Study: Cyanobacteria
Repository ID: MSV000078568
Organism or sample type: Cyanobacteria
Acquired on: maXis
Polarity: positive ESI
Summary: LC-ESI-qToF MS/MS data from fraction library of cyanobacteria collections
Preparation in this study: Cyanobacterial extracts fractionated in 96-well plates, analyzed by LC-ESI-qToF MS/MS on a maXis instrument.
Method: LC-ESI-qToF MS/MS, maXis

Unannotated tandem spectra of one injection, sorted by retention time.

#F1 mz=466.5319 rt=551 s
* 119.0858 3.0
* 153.1691 3.6
* 156.1915 3.9
* 194.9334 4.1
* 242.2833 6.9
* 256.2697 3.1
* 272.0805 3.1
* 282.8885 3.0
* 306.2774 3.1
* 330.8484 3.9
* 330.9064 3.1
* 348.1865 3.8
* 365.3171 4.3
* 385.2492 3.8
* 387.2673 3.0
* 416.2335 3.6
* 441.2841 3.8
* 445.0551 3.8
* 445.3481 2.7
* 446.9171 3.2
* 463.3362 3.0
* 463.4048 3.8
* 464.3136 6.9
* 466.5355 100.0

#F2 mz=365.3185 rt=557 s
* 123.1175 4.7
* 142.0872 4.2
* 147.8600 4.6
* 149.0223 4.0
* 157.1002 10.5
* 157.9868 4.8
* 158.1042 4.7
* 158.9676 7.8
* 159.1180 7.3
* 173.1310 4.2
* 186.1361 3.8
* 199.1371 4.1
* 213.1699 4.4
* 226.9509 6.5
* 239.1728 4.3
* 252.8733 4.4
* 282.2782 4.0
* 320.8591 4.0
* 325.7009 4.9
* 333.6658 4.6
* 336.7303 4.0
* 349.2813 4.1
* 350.1820 4.6
* 362.2474 4.3
* 363.1837 4.2
* 363.2395 6.7
* 363.2926 9.5
* 365.3183 100.0

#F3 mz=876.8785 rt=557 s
* 123.1152 7.2
* 158.9615 8.2
* 168.0334 8.6
* 206.0921 7.0
* 226.9442 7.0
* 242.9308 10.8
* 243.9338 7.0
* 250.0930 7.9
* 274.9594 7.7
* 294.9403 7.2
* 307.9955 8.6
* 352.0169 7.3
* 352.1775 7.3
* 362.9334 7.9
* 431.1888 9.5
* 447.2432 8.2
* 449.3461 8.8
* 449.4323 100.0
* 450.4347 19.4
* 469.2565 7.7
* 483.1329 8.2
* 536.5909 7.5
* 549.3820 9.0
* 550.3808 7.0
* 602.8395 7.5
* 676.8624 7.7
* 819.0039 7.2
* 828.9506 7.5

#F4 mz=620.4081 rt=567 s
* 181.0179 6.5
* 196.0429 7.8
* 206.9789 6.8
* 224.1704 6.8
* 235.1335 7.9
* 291.1924 6.5
* 313.1236 8.1
* 388.2964 6.2
* 397.3019 7.2
* 456.3435 6.2
* 477.0408 7.4
* 480.8434 6.5
* 488.8660 6.2
* 522.6031 11.8
* 549.8675 7.4
* 550.8013 6.2
* 550.8434 6.5
* 554.5305 6.6
* 574.4667 6.9
* 588.8285 6.2
* 603.5632 8.4
* 609.4304 7.1
* 617.4052 9.0
* 617.4528 10.3
* 618.0643 6.6
* 618.4263 9.0
* 618.4645 10.4
* 620.4108 100.0

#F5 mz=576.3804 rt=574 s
* 135.0540 7.3
* 150.9298 8.3
* 190.1159 7.3
* 200.8876 8.3
* 216.9166 7.0
* 226.9509 10.9
* 269.0145 7.0
* 288.9173 7.3
* 304.2932 8.1
* 307.8064 8.1
* 308.8899 7.3
* 337.6837 9.0
* 365.3293 9.2
* 374.8672 7.3
* 377.2138 10.7
* 394.8334 7.0
* 412.7459 7.0
* 437.9344 7.0
* 472.0234 8.1
* 481.7943 7.3
* 518.0981 7.2
* 572.9257 7.7
* 573.4072 7.9
* 573.4938 12.1
* 574.3748 13.2
* 574.4089 17.1
* 574.7422 10.9
* 576.3804 100.0

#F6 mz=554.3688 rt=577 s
* 136.0414 8.3
* 150.0925 8.9
* 155.1751 9.6
* 190.0340 7.3
* 226.9503 8.5
* 232.9290 7.3
* 262.2627 9.8
* 268.2941 8.9
* 277.1752 8.9
* 278.2786 7.1
* 299.1184 8.1
* 309.1809 9.2
* 318.2405 8.9
* 381.3038 8.9
* 414.2969 8.9
* 437.3523 11.0
* 442.6545 7.9
* 481.3279 7.7
* 483.5399 8.9
* 511.4051 9.4
* 533.5111 9.4
* 533.5433 10.2
* 543.8586 8.1
* 550.7219 9.6
* 551.8949 8.5
* 552.1614 9.8
* 552.2316 7.3
* 554.3696 100.0

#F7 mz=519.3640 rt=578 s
* 193.0862 23.2
* 203.1284 18.6
* 210.0686 21.4
* 236.2396 18.2
* 254.2619 21.8
* 270.3146 64.1
* 296.1791 18.6
* 299.1086 18.2
* 299.9590 26.4
* 307.8559 19.1
* 317.9033 23.6
* 326.0675 18.6
* 355.7086 27.3
* 376.2642 29.5
* 389.6663 18.6
* 392.7803 18.6
* 394.0791 23.6
* 417.2632 50.0
* 418.2634 18.2
* 435.3401 18.6
* 453.3293 17.7
* 476.7408 18.6
* 490.8148 24.5
* 493.0397 18.6
* 516.3972 29.1
* 516.5255 18.6
* 517.3648 23.2
* 519.3630 100.0

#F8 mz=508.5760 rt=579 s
* 156.0985 6.1
* 171.1852 6.1
* 226.9553 6.5
* 238.9082 5.6
* 256.2617 6.2
* 256.2936 7.8
* 273.7921 7.0
* 282.8132 6.7
* 290.1536 5.7
* 294.9366 5.6
* 306.9063 6.4
* 326.8762 6.7
* 336.7994 6.8
* 342.1976 6.5
* 364.3791 7.2
* 392.2986 7.0
* 412.7376 7.8
* 437.3559 6.7
* 442.9878 5.6
* 448.1903 9.1
* 453.6593 8.4
* 465.3664 7.0
* 466.2599 6.5
* 489.7961 5.7
* 504.8156 6.7
* 505.2719 6.7
* 505.3390 6.7
* 508.5785 100.0

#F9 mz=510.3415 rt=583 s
* 226.9572 7.7
* 240.1130 6.9
* 242.9278 9.1
* 254.1414 7.6
* 256.2877 8.1
* 263.2325 7.6
* 265.2514 7.6
* 270.3159 8.1
* 271.3248 7.9
* 306.8946 13.4
* 312.2980 7.7
* 320.2926 7.9
* 333.7278 7.6
* 359.2876 8.1
* 382.7783 7.4
* 383.0509 9.2
* 384.7239 9.1
* 424.7985 8.2
* 437.2442 7.4
* 442.8808 7.4
* 447.3824 7.9
* 451.6740 7.0
* 491.3045 10.7
* 499.3469 8.7
* 507.7827 7.6
* 508.5780 100.0
* 508.8357 8.7
* 510.3438 50.0

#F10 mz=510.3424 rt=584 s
* 133.0910 4.8
* 153.1638 3.2
* 158.9659 3.2
* 184.8868 4.1
* 226.9495 10.9
* 227.9594 3.6
* 232.1344 3.9
* 237.1281 3.9
* 239.1768 3.2
* 244.9395 4.2
* 256.3137 4.4
* 265.1190 3.7
* 306.8949 4.7
* 336.7495 3.8
* 340.3531 3.7
* 373.2143 3.6
* 374.9189 3.7
* 433.8184 4.0
* 433.8764 3.2
* 450.1577 4.1
* 466.4465 3.8
* 467.3496 3.3
* 481.2679 3.2
* 491.8837 4.3
* 499.8502 5.4
* 508.3944 4.2
* 508.5798 68.9
* 510.3469 100.0

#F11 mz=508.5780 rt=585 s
* 117.0719 8.5
* 166.0916 6.5
* 184.8896 5.7
* 185.1386 8.4
* 221.1504 6.0
* 226.9519 12.6
* 232.1344 8.5
* 249.2571 6.4
* 256.2659 7.4
* 268.2980 5.9
* 270.3185 5.4
* 288.9273 7.3
* 341.3305 8.5
* 342.3535 6.0
* 346.7981 6.2
* 361.2793 5.7
* 369.1986 7.4
* 369.8682 7.6
* 372.1761 5.7
* 415.7834 5.0
* 437.4033 6.2
* 449.8073 5.4
* 453.7797 6.5
* 467.3496 6.0
* 499.3587 6.2
* 505.3632 6.7
* 506.5710 7.8
* 508.5798 100.0

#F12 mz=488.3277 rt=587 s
* 97.1006 3.2
* 156.1761 3.8
* 198.7670 3.8
* 213.1089 3.6
* 218.9242 3.9
* 219.0214 4.6
* 237.8826 3.5
* 249.1910 3.9
* 254.1450 3.2
* 282.9748 3.8
* 310.8391 4.0
* 330.1601 5.3
* 351.2024 4.1
* 352.9107 3.5
* 358.2703 7.2
* 380.8033 3.6
* 381.8099 3.7
* 404.4277 4.9
* 420.8784 3.4
* 469.3135 4.0
* 477.3291 13.3
* 485.3566 10.9
* 485.4817 3.9
* 485.5431 3.6
* 485.8457 4.1
* 486.3565 3.3
* 486.4733 3.8
* 488.3333 100.0
